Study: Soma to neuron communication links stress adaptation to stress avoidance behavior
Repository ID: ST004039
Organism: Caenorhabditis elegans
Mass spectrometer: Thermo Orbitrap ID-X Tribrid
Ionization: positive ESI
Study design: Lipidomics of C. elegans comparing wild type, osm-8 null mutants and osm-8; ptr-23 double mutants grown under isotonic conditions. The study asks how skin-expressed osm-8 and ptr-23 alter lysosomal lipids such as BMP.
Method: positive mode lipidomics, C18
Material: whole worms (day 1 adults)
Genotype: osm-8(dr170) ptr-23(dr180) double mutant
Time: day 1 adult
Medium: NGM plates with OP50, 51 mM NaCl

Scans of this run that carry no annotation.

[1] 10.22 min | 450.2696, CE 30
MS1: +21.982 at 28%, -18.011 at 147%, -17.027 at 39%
176.892 = 100
53.936 = 95
59.000 = 94
159.911 = 82

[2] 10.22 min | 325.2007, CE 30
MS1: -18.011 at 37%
51.886 = 100
300.430 = 86
55.638 = 84
115.683 = 78

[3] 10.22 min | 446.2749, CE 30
51.454 = 100
58.155 = 92
54.930 = 91
98.141 = 88
367.977 = 84
123.420 = 78

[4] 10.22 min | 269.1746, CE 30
56.150 = 100
77.911 = 93
208.710 = 88
131.133 = 87
69.075 = 83
238.490 = 81
152.343 = 81
109.178 = 79
159.717 = 78
70.521 = 76

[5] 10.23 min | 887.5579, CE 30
184.073 = 100
216.122 = 86
202.108 = 71
285.185 = 48
123.117 = 47
166.159 = 28
568.373 = 21
166.933 = 20
568.673 = 20

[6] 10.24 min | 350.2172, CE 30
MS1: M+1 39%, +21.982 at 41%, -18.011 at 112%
234.532 = 100
140.454 = 80
89.351 = 80
65.328 = 77

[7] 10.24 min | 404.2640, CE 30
71.095 = 100
197.877 = 85
141.995 = 85
95.074 = 79

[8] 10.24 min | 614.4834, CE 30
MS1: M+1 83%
133.086 = 100
89.060 = 94
457.216 = 33
550.394 = 29
226.891 = 29
121.090 = 28

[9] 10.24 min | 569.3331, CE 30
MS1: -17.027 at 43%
405.144 = 100
397.936 = 82
112.963 = 78
322.688 = 70
494.057 = 65

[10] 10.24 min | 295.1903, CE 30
59.384 = 100
226.290 = 97
64.552 = 93
107.969 = 83
130.086 = 80
51.882 = 79
59.468 = 77

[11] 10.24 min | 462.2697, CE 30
62.457 = 100
67.729 = 99
99.920 = 94
104.957 = 85

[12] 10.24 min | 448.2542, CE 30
88.112 = 100
245.778 = 56
219.231 = 56
317.028 = 55

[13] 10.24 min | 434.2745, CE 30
88.112 = 100
174.021 = 75
74.642 = 74
242.192 = 73
175.470 = 66
108.767 = 65

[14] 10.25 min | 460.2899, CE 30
159.065 = 100
77.987 = 64
134.913 = 52
242.266 = 46

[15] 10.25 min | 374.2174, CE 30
62.101 = 100
106.692 = 99
242.025 = 96
84.689 = 91
122.371 = 91
107.993 = 87

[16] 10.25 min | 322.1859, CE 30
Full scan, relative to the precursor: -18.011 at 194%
294.355 = 100
100.563 = 98
119.636 = 92
119.126 = 92
113.062 = 92

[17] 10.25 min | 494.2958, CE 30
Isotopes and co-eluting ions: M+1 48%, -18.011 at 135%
116.868 = 100
79.900 = 91
64.312 = 86
61.649 = 84
437.201 = 82

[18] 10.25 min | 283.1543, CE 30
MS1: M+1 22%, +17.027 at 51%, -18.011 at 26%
120.305 = 100
258.472 = 90
52.136 = 83
124.402 = 81
53.036 = 80

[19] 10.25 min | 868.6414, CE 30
184.073 = 100
185.077 = 17
498.891 = 10
198.825 = 10
240.724 = 9
310.847 = 9
282.737 = 8
188.134 = 8

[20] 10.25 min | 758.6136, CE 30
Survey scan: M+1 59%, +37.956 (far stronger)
184.073 = 100
634.490 = 30
146.982 = 28
113.059 = 22

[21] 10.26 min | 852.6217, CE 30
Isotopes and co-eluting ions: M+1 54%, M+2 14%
184.073 = 100
794.570 = 8
185.077 = 1
138.859 = 1
621.005 = 1

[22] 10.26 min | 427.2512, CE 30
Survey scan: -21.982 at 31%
427.250 = 100
209.891 = 72
418.662 = 62
241.236 = 61

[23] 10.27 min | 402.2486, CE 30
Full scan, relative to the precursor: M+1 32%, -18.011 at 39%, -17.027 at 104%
252.569 = 100
54.768 = 96
94.759 = 87
50.883 = 87
140.402 = 86
236.505 = 84
86.477 = 82
96.030 = 78
155.200 = 75
69.472 = 68

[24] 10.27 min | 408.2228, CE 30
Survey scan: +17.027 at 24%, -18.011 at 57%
389.976 = 100
99.045 = 94
307.130 = 86
133.864 = 84

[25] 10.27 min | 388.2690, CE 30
88.112 = 100
109.853 = 67
52.894 = 58
159.132 = 55

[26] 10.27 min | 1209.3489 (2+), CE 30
184.073 = 100
633.480 = 28
647.508 = 22
1152.692 = 19
204.365 = 18

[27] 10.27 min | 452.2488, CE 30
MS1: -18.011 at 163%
222.326 = 100
61.599 = 92
283.877 = 91
267.516 = 90
70.357 = 85
97.584 = 84

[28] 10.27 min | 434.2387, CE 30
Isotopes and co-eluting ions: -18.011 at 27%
88.112 = 100
107.551 = 91
85.138 = 90
101.699 = 89
137.323 = 87
121.636 = 81
325.835 = 80
174.334 = 79

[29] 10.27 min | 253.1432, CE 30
77.858 = 100
69.242 = 97

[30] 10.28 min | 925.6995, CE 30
184.073 = 100
762.857 = 7
547.477 = 6
335.896 = 6
300.014 = 6
538.121 = 6
139.820 = 5
125.000 = 5
482.386 = 5

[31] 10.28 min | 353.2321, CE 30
168.406 = 100
62.471 = 98
196.676 = 97
60.204 = 88
290.180 = 87

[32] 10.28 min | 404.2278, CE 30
383.134 = 100
60.788 = 93

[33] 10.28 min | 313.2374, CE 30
139.296 = 100
74.379 = 98

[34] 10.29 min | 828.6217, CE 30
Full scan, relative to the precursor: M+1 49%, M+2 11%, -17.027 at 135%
184.073 = 100
770.568 = 5
131.090 = 2
281.035 = 2
432.703 = 2
392.785 = 2

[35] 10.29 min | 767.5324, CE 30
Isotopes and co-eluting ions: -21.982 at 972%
184.074 = 100
146.982 = 71
626.519 = 47
584.473 = 31
386.272 = 26

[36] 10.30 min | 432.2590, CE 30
88.112 = 100
180.763 = 85
59.649 = 84
54.312 = 79
152.553 = 78
143.253 = 78
159.068 = 77
90.881 = 77
62.858 = 75
75.741 = 74
54.154 = 74
71.251 = 70
89.817 = 69

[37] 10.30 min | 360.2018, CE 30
80.933 = 100
65.755 = 89
56.552 = 80
174.122 = 78
109.481 = 74
309.882 = 72

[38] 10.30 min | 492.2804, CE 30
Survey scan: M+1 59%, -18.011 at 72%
102.128 = 100
302.146 = 78
284.729 = 67
403.282 = 64

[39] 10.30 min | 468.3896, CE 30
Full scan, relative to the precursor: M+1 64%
133.085 = 100
249.807 = 61
54.919 = 58
109.798 = 57
318.649 = 57
52.765 = 43

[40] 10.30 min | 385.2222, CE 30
109.065 = 100
97.065 = 77
156.844 = 48

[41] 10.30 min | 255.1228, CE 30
158.655 = 100
53.096 = 97
51.573 = 93
60.922 = 93
121.153 = 90
150.673 = 87
141.644 = 80

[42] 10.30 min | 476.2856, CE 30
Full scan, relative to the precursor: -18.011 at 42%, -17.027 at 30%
109.138 = 100
73.621 = 97
248.428 = 94
130.282 = 90
62.177 = 89
300.425 = 89
51.953 = 88
329.694 = 87
82.406 = 87

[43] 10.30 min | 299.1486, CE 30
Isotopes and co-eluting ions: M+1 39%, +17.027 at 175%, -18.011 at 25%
85.047 = 100
81.018 = 95
93.943 = 93
161.180 = 89
139.970 = 86
190.069 = 83
96.105 = 82
177.104 = 80
174.195 = 78
135.934 = 76
186.055 = 72
121.929 = 72
213.153 = 72
111.030 = 71
102.070 = 69
54.045 = 68
135.088 = 68
80.088 = 66

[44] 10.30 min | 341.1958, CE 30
304.219 = 100
70.530 = 96
59.371 = 83
196.441 = 78
76.128 = 76
126.162 = 75

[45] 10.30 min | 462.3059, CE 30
88.112 = 100
129.272 = 86
69.012 = 86
51.592 = 84
62.881 = 81
150.835 = 78

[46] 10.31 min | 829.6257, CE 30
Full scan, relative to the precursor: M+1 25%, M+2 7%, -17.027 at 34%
184.073 = 100
647.500 = 84
146.982 = 61
771.484 = 33
625.520 = 21
185.077 = 9
745.846 = 4
413.395 = 3

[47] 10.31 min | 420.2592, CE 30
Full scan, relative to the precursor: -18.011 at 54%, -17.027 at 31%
102.626 = 100
228.313 = 93
62.254 = 89

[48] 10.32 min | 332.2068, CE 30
169.087 = 100
61.822 = 84
96.274 = 83
158.938 = 83
70.376 = 81
50.734 = 76
62.743 = 76
116.236 = 74
107.455 = 71
194.756 = 69
96.848 = 68

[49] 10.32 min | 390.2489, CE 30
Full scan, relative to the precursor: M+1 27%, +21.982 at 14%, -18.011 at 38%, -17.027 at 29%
149.023 = 100
57.070 = 17
167.034 = 16
74.890 = 12
94.901 = 12

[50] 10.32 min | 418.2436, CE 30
88.112 = 100
144.324 = 85
310.970 = 79
163.860 = 74

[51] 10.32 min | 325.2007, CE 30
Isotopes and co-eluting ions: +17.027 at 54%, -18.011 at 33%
199.989 = 100
84.512 = 94
111.724 = 91
75.283 = 90
56.149 = 88
102.353 = 88
56.336 = 80
72.770 = 80

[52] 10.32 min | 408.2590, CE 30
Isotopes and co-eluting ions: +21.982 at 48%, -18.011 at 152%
91.050 = 100
274.637 = 99
221.417 = 93
162.824 = 83
297.656 = 83

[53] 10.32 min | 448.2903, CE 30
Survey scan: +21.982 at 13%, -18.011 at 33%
88.112 = 100
80.548 = 54
114.949 = 50
61.568 = 46
260.170 = 44
242.574 = 43
70.246 = 40

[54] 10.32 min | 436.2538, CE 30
149.023 = 100
84.459 = 54
212.630 = 54
58.875 = 47
52.242 = 45

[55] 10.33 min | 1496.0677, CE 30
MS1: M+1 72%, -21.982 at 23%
184.073 = 100
207.048 = 5
211.639 = 5
972.365 = 4

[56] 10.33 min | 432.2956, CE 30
88.112 = 100
55.235 = 38
74.457 = 35
61.424 = 35
183.120 = 35
232.580 = 35
56.118 = 33

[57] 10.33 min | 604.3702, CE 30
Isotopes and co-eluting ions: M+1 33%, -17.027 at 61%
427.252 = 100
281.213 = 26
139.857 = 25
270.006 = 25

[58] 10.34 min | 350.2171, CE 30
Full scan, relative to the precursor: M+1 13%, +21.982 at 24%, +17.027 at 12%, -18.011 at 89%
64.062 = 100
213.617 = 98
102.093 = 90

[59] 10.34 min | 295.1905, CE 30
116.810 = 100
119.085 = 87
126.620 = 71
78.973 = 70

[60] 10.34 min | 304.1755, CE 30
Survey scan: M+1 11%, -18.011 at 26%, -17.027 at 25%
212.903 = 100
232.929 = 95
95.790 = 89
80.463 = 86
79.081 = 83
